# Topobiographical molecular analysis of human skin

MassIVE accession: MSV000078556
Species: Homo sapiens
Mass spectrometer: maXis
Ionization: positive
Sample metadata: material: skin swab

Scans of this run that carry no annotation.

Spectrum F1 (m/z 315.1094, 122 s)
peak_mz | 105.032 | 106.035 | 117.069 | 134.899 | 149.058 | 150.063 | 151.064 | 177.088 | 177.121 | 178.094 | 206.910 | 214.148 | 250.047 | 251.233 | 281.102 | 312.320 | 313.173 | 313.273
RelativeIntensity | 48 | 7 | 4 | 5 | 100 | 14 | 6 | 91 | 5 | 10 | 5 | 4 | 5 | 4 | 5 | 7 | 11 | 5

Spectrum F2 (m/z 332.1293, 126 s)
peak_mz | 94.977 | 98.974 | 105.033 | 117.058 | 123.079 | 137.059 | 149.058 | 150.063 | 165.067 | 167.065 | 201.123 | 219.034 | 240.985 | 288.186 | 302.162 | 316.129 | 318.031 | 330.239
RelativeIntensity | 4 | 4 | 14 | 4 | 4 | 9 | 100 | 23 | 6 | 7 | 4 | 4 | 4 | 4 | 5 | 4 | 4 | 4

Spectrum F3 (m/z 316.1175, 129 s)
peak_mz | 105.032 | 117.064 | 129.063 | 149.058 | 154.014 | 171.098 | 177.088 | 178.091 | 179.029 | 209.070 | 209.990 | 263.099 | 264.152 | 267.055 | 272.177 | 275.087 | 281.099 | 299.108
RelativeIntensity | 44 | 5 | 5 | 100 | 5 | 6 | 72 | 21 | 5 | 7 | 5 | 5 | 5 | 5 | 6 | 5 | 5 | 8

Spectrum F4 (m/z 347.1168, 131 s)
peak_mz | 95.048 | 110.030 | 111.043 | 125.057 | 139.038 | 141.099 | 153.052 | 154.057 | 155.084 | 158.070 | 163.076 | 171.067 | 185.079 | 186.081 | 196.105 | 197.106 | 327.215 | 345.152
RelativeIntensity | 6 | 11 | 7 | 12 | 10 | 7 | 14 | 9 | 8 | 7 | 13 | 7 | 100 | 11 | 7 | 8 | 8 | 15

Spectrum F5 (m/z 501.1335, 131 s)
peak_mz | 137.059 | 145.054 | 155.037 | 160.988 | 181.051 | 185.085 | 186.077 | 195.977 | 203.076 | 206.053 | 216.075 | 221.007 | 225.224 | 259.100 | 283.142 | 289.094 | 357.103 | 498.151
RelativeIntensity | 51 | 56 | 49 | 53 | 100 | 49 | 56 | 58 | 63 | 51 | 51 | 53 | 63 | 63 | 60 | 49 | 58 | 53

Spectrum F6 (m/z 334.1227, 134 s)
peak_mz | 105.031 | 133.085 | 137.057 | 149.058 | 150.061 | 151.036 | 167.070 | 188.069 | 205.093 | 332.139
RelativeIntensity | 16 | 4 | 5 | 100 | 20 | 5 | 8 | 16 | 7 | 4

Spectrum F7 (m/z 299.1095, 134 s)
peak_mz | 103.075 | 105.033 | 109.100 | 113.106 | 117.002 | 160.048 | 173.127 | 177.089 | 177.163 | 178.097 | 229.161 | 239.241 | 240.237 | 257.245 | 258.248 | 271.053 | 275.256 | 279.138
RelativeIntensity | 18 | 30 | 9 | 10 | 9 | 10 | 9 | 49 | 16 | 22 | 9 | 20 | 14 | 100 | 25 | 9 | 24 | 9

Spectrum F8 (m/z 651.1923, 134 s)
peak_mz | 98.973 | 105.035 | 234.992 | 237.023 | 271.043 | 315.116 | 337.104 | 338.105 | 339.119 | 347.124 | 351.215 | 353.072 | 365.132 | 387.209 | 421.017 | 432.141 | 559.259 | 638.744
RelativeIntensity | 7 | 6 | 6 | 6 | 5 | 6 | 100 | 29 | 11 | 6 | 6 | 7 | 12 | 7 | 6 | 6 | 6 | 6

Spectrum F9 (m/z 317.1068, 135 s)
peak_mz | 105.031 | 123.041 | 135.042 | 149.058 | 150.060 | 177.089 | 178.064 | 187.106 | 194.057 | 197.081 | 209.079 | 227.088 | 235.091 | 251.083 | 253.109 | 280.102 | 281.096 | 291.106
RelativeIntensity | 47 | 11 | 7 | 100 | 11 | 87 | 7 | 8 | 13 | 16 | 11 | 9 | 11 | 11 | 8 | 7 | 15 | 8

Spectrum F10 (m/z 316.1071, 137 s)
peak_mz | 105.032 | 140.064 | 149.058 | 150.061 | 151.067 | 169.055 | 177.089 | 178.092 | 197.081 | 209.018 | 217.088 | 234.076 | 277.070 | 282.099 | 283.088 | 296.107 | 296.966 | 300.189
RelativeIntensity | 50 | 6 | 90 | 10 | 9 | 6 | 100 | 6 | 7 | 6 | 6 | 6 | 6 | 6 | 6 | 6 | 7 | 6

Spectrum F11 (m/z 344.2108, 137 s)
peak_mz | 105.032 | 106.038 | 113.060 | 142.081 | 163.074 | 164.078 | 167.065 | 177.110 | 181.046 | 195.118 | 224.065 | 236.136 | 250.195 | 273.132 | 282.133 | 297.038 | 311.179 | 327.197
RelativeIntensity | 47 | 7 | 6 | 6 | 100 | 29 | 7 | 8 | 7 | 6 | 8 | 6 | 7 | 6 | 8 | 7 | 10 | 24

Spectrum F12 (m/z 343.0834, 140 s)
peak_mz | 105.033 | 106.037 | 125.061 | 155.072 | 163.074 | 164.076 | 166.078 | 181.046 | 182.048 | 219.055 | 265.009 | 271.073 | 283.075 | 300.288 | 303.044 | 305.214 | 313.040 | 325.104
RelativeIntensity | 40 | 6 | 5 | 4 | 100 | 12 | 4 | 4 | 4 | 4 | 4 | 4 | 4 | 4 | 4 | 4 | 4 | 4
